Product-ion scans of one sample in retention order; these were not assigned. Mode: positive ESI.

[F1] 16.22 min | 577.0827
(575.319 999)
(560.391 95)
(559.421 50)
(559.166 115)
(557.366 40)
(536.382 139)
(535.319 454)
(517.296 37)
(426.248 37)
(310.317 40)
(296.324 41)
(295.140 263)
(253.160 77)
(237.111 42)

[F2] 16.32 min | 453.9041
(396.353 48)
(382.376 100)
(381.385 265)
(380.400 999)
(339.368 103)
(338.362 416)
(325.368 82)
(324.335 421)
(310.371 50)
(308.349 36)

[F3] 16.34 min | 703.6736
(700.470 38)
(699.345 42)
(698.387 42)
(686.369 57)
(685.398 66)
(684.248 79)
(683.356 78)
(655.316 51)
(577.231 53)
(571.326 51)
(570.372 369)
(569.357 999)
(421.136 48)
(420.178 175)
(419.147 609)
(350.199 48)
(285.006 60)
(263.134 148)

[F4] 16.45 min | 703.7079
(701.805 161)
(701.458 488)
(686.385 138)
(685.377 197)
(685.103 140)
(684.440 158)
(677.482 168)
(656.282 214)
(577.241 447)
(570.285 272)
(569.291 999)
(503.278 279)
(484.434 152)
(477.318 126)
(420.128 154)
(419.148 923)
(350.259 274)
(262.997 140)

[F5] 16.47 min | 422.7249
(351.294 63)
(350.264 57)
(338.293 107)
(337.251 437)
(336.278 999)
(323.249 33)
(322.233 97)
(297.232 34)
(296.263 113)
(195.086 48)
(148.155 145)
(135.090 65)
(134.128 550)

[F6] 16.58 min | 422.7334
(351.255 87)
(350.226 96)
(338.245 57)
(337.247 375)
(336.259 999)
(322.289 87)
(296.240 80)
(148.142 127)
(134.111 278)

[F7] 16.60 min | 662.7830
(608.318 43)
(608.009 33)
(607.276 312)
(552.264 72)
(551.238 216)
(550.249 268)
(549.231 999)
(495.203 52)
(451.222 45)
(450.240 64)
(449.220 183)
(354.191 63)
(338.200 35)
(337.144 142)
(336.144 532)
(218.091 46)

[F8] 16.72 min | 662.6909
(644.524 48)
(608.369 71)
(607.264 300)
(559.336 53)
(552.187 62)
(551.250 230)
(550.240 403)
(549.238 999)
(495.293 58)
(450.279 91)
(449.229 277)
(406.287 49)
(405.185 162)
(355.181 33)
(354.159 75)
(337.151 167)
(336.162 619)
(218.141 78)

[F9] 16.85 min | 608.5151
(606.495 281)
(606.338 325)
(597.584 202)
(590.372 204)
(588.578 195)
(551.208 636)
(532.897 219)
(524.620 171)
(488.397 188)
(463.392 183)
(412.210 164)
(408.116 203)
(385.334 169)
(367.193 265)
(355.005 999)
(324.212 201)
(297.253 198)
(268.917 310)

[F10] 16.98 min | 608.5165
(606.470 91)
(592.351 117)
(591.387 137)
(590.678 98)
(590.433 316)
(589.393 90)
(580.463 79)
(552.284 63)
(551.204 166)
(548.392 63)
(355.016 999)
(354.361 133)
(352.223 63)
(339.254 93)
(297.227 82)
(296.247 86)
(284.932 82)
(268.977 165)

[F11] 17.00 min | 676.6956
(631.339 56)
(565.175 69)
(564.275 444)
(563.266 999)
(550.271 176)
(549.242 466)
(464.313 78)
(463.191 197)
(449.184 105)
(368.173 67)
(354.125 61)
(351.166 114)
(350.161 209)
(339.197 96)
(337.137 218)
(336.146 604)
(232.096 93)
(218.079 83)

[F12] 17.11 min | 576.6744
(560.551 86)
(559.515 427)
(558.522 999)
(315.356 53)
(314.313 225)
(297.294 161)
(296.317 758)
(280.328 47)

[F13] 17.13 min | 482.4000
(466.305 234)
(465.251 362)
(464.446 143)
(439.492 84)
(438.502 298)
(425.405 177)
(424.397 272)
(420.449 243)
(410.355 155)
(382.368 104)
(353.342 253)
(352.345 999)
(338.305 141)
(325.306 118)
(324.336 444)
(283.191 461)
(239.139 109)
(226.225 86)

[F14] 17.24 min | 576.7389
(560.479 79)
(559.554 533)
(558.529 999)
(315.359 83)
(314.329 241)
(297.322 182)
(296.366 819)
(280.286 63)

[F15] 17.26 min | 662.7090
(608.335 149)
(607.306 570)
(552.223 133)
(551.262 421)
(550.239 403)
(549.211 999)
(496.102 33)
(495.210 101)
(481.176 39)
(450.178 75)
(449.224 250)
(354.176 66)
(338.165 34)
(337.139 138)
(336.162 588)
(297.205 32)
(236.128 33)
(218.059 95)

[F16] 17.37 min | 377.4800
(335.192 77)
(311.169 48)
(307.142 158)
(297.220 132)
(294.186 189)
(293.213 999)
(283.232 155)
(279.202 55)
(269.175 96)
(253.132 235)
(252.145 117)
(251.151 304)
(237.135 67)
(227.142 51)
(213.161 98)
(195.093 91)
(183.136 77)
(157.163 56)

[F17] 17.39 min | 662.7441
(647.305 33)
(608.293 268)
(607.271 759)
(552.268 162)
(551.277 551)
(550.226 366)
(549.251 999)
(496.194 35)
(495.180 79)
(489.351 37)
(450.253 75)
(449.264 261)
(354.139 101)
(340.357 52)
(337.181 130)
(336.159 552)
(335.278 41)
(218.077 39)

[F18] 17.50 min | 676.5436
(565.186 152)
(564.223 284)
(563.267 999)
(550.202 80)
(549.190 383)
(544.302 110)
(464.211 110)
(463.269 235)
(449.282 154)
(354.089 127)
(350.154 410)
(339.265 342)
(338.085 109)
(337.111 242)
(336.156 537)
(335.201 84)
(313.275 79)
(218.007 85)

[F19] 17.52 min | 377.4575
(317.318 90)
(308.216 121)
(307.197 327)
(297.194 231)
(294.173 160)
(293.208 999)
(284.252 126)
(283.215 302)
(253.170 410)
(252.157 136)
(251.151 548)
(225.182 88)
(213.179 205)
(211.117 171)
(197.048 122)
(195.118 233)
(183.090 106)
(171.123 91)

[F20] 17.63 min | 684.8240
(666.589 42)
(640.298 54)
(431.018 215)
(430.007 346)
(429.017 999)
(393.140 42)
(358.938 72)
(357.005 40)
(356.022 69)
(355.037 203)
(324.959 37)
(268.981 44)

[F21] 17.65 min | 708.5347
(706.386 225)
(706.039 127)
(693.268 115)
(691.571 342)
(690.499 453)
(689.538 127)
(688.451 223)
(680.607 72)
(674.580 203)
(664.370 440)
(663.364 999)
(608.338 85)
(607.321 229)
(584.417 115)
(566.493 118)
(339.341 113)
(338.315 181)
(296.369 431)

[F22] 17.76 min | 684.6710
(667.651 70)
(666.631 223)
(640.324 47)
(431.039 180)
(430.041 313)
(429.027 999)
(358.969 52)
(357.000 32)
(356.026 72)
(355.056 228)
(325.000 41)
(268.970 47)

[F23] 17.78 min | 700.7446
(683.580 477)
(682.623 999)
(665.625 75)
(664.608 139)
(646.572 41)
(282.304 36)

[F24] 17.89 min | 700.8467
(684.615 81)
(683.604 458)
(682.645 999)
(665.489 51)
(664.579 135)
(646.620 49)
(282.299 48)

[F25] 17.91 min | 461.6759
(431.344 54)
(430.366 71)
(429.404 342)
(401.335 56)
(191.068 71)
(182.085 176)
(181.076 999)
(177.046 99)
(153.096 204)
(151.092 125)

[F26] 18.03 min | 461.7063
(445.897 56)
(442.345 37)
(441.401 34)
(440.163 46)
(439.817 34)
(434.794 50)
(431.426 41)
(430.409 90)
(429.406 288)
(401.373 91)
(359.285 59)
(334.866 38)
(182.083 162)
(181.059 999)
(153.081 179)
(152.151 35)
(151.004 79)
(138.102 50)

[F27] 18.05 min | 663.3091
(648.346 45)
(647.346 69)
(644.431 33)
(608.287 407)
(607.298 999)
(552.275 245)
(551.859 54)
(551.242 539)
(550.243 160)
(549.257 306)
(543.312 36)
(496.257 56)
(495.244 185)
(449.240 83)
(336.151 170)

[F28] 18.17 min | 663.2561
(663.247 87)
(648.339 72)
(647.361 176)
(608.282 344)
(607.283 999)
(552.259 239)
(551.240 498)
(550.261 119)
(549.237 251)
(543.283 46)
(496.307 59)
(495.295 171)
(449.194 60)
(337.215 40)
(336.154 96)

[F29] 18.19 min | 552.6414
(523.472 131)
(523.143 84)
(522.923 74)
(497.795 81)
(495.291 106)
(494.334 77)
(493.159 147)
(492.075 179)
(491.526 135)
(491.276 128)
(490.904 146)
(490.155 82)
(474.830 90)
(473.026 76)
(472.834 123)
(362.911 153)
(361.887 999)
(359.908 151)

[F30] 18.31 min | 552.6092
(524.016 69)
(523.741 125)
(523.404 75)
(494.394 76)
(493.506 89)
(493.077 81)
(492.068 170)
(491.512 116)
(491.142 98)
(490.435 85)
(474.090 73)
(473.740 104)
(473.240 75)
(472.284 69)
(471.683 124)
(362.908 139)
(361.901 999)
(359.897 148)

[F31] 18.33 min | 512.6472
(510.688 419)
(497.449 327)
(494.691 999)
(494.348 373)
(493.354 755)
(492.480 345)
(492.203 491)
(491.779 391)
(491.044 321)
(489.192 485)
(487.153 415)
(486.453 374)
(485.874 474)
(485.144 397)
(484.681 458)
(475.236 477)
(474.579 341)
(455.230 330)

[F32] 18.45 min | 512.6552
(505.158 678)
(495.970 575)
(495.571 562)
(495.115 999)
(494.167 534)
(493.149 680)
(492.190 835)
(491.363 894)
(490.738 597)
(490.421 751)
(490.023 527)
(487.734 765)
(485.581 818)
(484.761 858)
(484.187 641)
(474.748 856)
(472.810 785)
(471.673 788)

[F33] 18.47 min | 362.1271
(353.281 98)
(349.401 109)
(344.872 132)
(343.108 96)
(342.195 174)
(338.293 230)
(337.230 129)
(317.876 346)
(316.960 238)
(315.025 101)
(290.843 199)
(289.881 999)
(287.040 259)
(263.973 112)
(261.935 607)
(217.894 168)
(199.962 964)
(171.975 243)

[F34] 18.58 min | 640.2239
(619.960 248)
(619.522 254)
(617.973 220)
(612.153 463)
(610.606 248)
(609.313 214)
(595.550 202)
(594.949 221)
(580.539 220)
(567.615 211)
(542.700 354)
(540.634 343)
(538.626 219)
(527.254 999)
(509.695 255)
(427.140 534)
(214.138 424)
(196.162 981)

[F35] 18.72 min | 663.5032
(648.327 121)
(647.334 201)
(627.240 50)
(608.545 40)
(608.259 331)
(607.281 999)
(552.242 270)
(551.272 725)
(550.277 60)
(549.229 121)
(496.228 37)
(495.234 159)
(354.122 47)
(337.217 44)
(336.102 62)

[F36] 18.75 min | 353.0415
(340.709 63)
(336.014 166)
(334.994 93)
(334.192 634)
(332.118 86)
(331.326 78)
(326.193 114)
(320.986 236)
(310.955 148)
(307.939 74)
(305.953 86)
(285.355 84)
(284.990 705)
(238.061 63)
(227.084 97)
(216.994 63)
(214.983 999)
(165.051 836)

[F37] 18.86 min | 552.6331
(523.670 82)
(523.282 84)
(522.965 92)
(522.436 63)
(500.875 72)
(493.696 97)
(493.384 101)
(492.319 94)
(491.999 66)
(491.728 165)
(490.776 64)
(489.720 64)
(476.220 70)
(474.935 65)
(474.182 75)
(362.914 95)
(361.848 999)
(359.941 92)

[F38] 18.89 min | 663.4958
(648.395 64)
(647.309 150)
(609.342 36)
(608.245 235)
(607.286 999)
(552.280 183)
(551.274 568)
(549.280 87)
(496.182 51)
(495.196 115)

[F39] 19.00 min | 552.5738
(523.960 146)
(523.729 174)
(522.241 112)
(506.776 150)
(495.929 141)
(495.554 126)
(493.206 143)
(492.978 104)
(492.708 186)
(491.762 137)
(491.036 140)
(490.700 213)
(474.935 170)
(474.334 152)
(473.956 110)
(362.939 187)
(361.887 999)
(359.813 120)

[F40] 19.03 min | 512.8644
(507.032 328)
(506.404 478)
(505.792 421)
(504.368 395)
(494.847 871)
(494.246 450)
(493.795 716)
(493.115 579)
(492.740 483)
(491.907 999)
(491.095 424)
(489.813 540)
(486.736 552)
(486.253 724)
(485.289 425)
(484.653 595)
(472.141 371)
(468.088 484)

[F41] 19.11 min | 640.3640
(630.397 168)
(614.303 146)
(613.217 228)
(612.313 92)
(598.586 65)
(594.148 153)
(581.990 86)
(570.429 59)
(567.625 67)
(528.273 56)
(527.229 232)
(499.210 68)
(428.127 115)
(427.211 62)
(399.210 66)
(215.083 116)
(214.057 933)
(196.154 999)

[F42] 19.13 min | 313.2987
(298.115 77)
(296.297 999)
(294.147 68)
(283.835 59)
(270.179 147)
(267.053 78)
(257.139 237)
(239.897 138)
(239.190 62)
(239.079 219)
(221.272 89)
(195.178 105)
(167.084 62)
(165.210 117)
(159.084 48)
(141.115 159)
(139.085 46)
(117.990 50)

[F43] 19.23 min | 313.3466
(296.699 96)
(296.331 999)
(295.022 113)
(294.168 126)
(291.928 66)
(258.243 347)
(257.158 383)
(256.084 84)
(239.256 100)
(239.042 301)
(237.146 91)
(213.990 92)
(180.209 244)
(172.209 150)
(137.091 68)
(135.147 54)
(124.083 57)
(123.099 330)

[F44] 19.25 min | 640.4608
(638.341 85)
(638.120 96)
(637.829 71)
(635.678 216)
(622.022 62)
(620.865 81)
(613.241 64)
(612.156 150)
(595.258 108)
(572.852 84)
(567.616 93)
(527.242 105)
(428.288 77)
(427.095 161)
(214.047 208)
(196.115 999)
(187.178 59)
(186.053 72)

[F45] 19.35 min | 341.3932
(325.210 613)
(324.147 357)
(321.669 151)
(318.772 607)
(314.993 329)
(312.178 269)
(305.178 159)
(304.241 289)
(299.923 56)
(247.116 448)
(227.242 127)
(206.928 999)
(206.115 83)
(202.895 143)
(169.147 258)
(111.147 546)

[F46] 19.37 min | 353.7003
(331.764 53)
(323.020 215)
(320.937 280)
(309.147 72)
(294.022 63)
(293.000 153)
(286.976 378)
(286.005 163)
(284.982 866)
(272.134 105)
(268.928 65)
(265.179 64)
(224.991 83)
(216.987 151)
(214.974 943)
(173.085 81)
(165.032 999)
(144.897 64)

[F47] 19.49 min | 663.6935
(647.355 58)
(609.226 46)
(608.275 444)
(607.300 999)
(553.284 62)
(552.236 252)
(551.230 618)
(496.196 38)
(495.267 114)

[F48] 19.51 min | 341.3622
(325.990 280)
(325.210 667)
(321.678 258)
(305.834 256)
(300.084 346)
(298.843 415)
(297.022 455)
(296.683 156)
(296.334 179)
(295.086 163)
(285.225 999)
(271.077 263)
(253.834 254)
(253.052 193)
(248.116 382)
(173.084 182)
(149.147 527)
(125.139 510)

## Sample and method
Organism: Fungi
Acquired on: amaZon X
Preparation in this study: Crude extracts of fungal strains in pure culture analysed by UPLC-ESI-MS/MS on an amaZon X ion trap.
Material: crude extract of pure fungal culture
Method: UPLC-ESI-MS/MS, amaZon X
Setting: root endosphere isolate
Title: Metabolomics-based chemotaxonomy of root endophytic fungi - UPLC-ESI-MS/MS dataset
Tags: Endophytes, Fungi
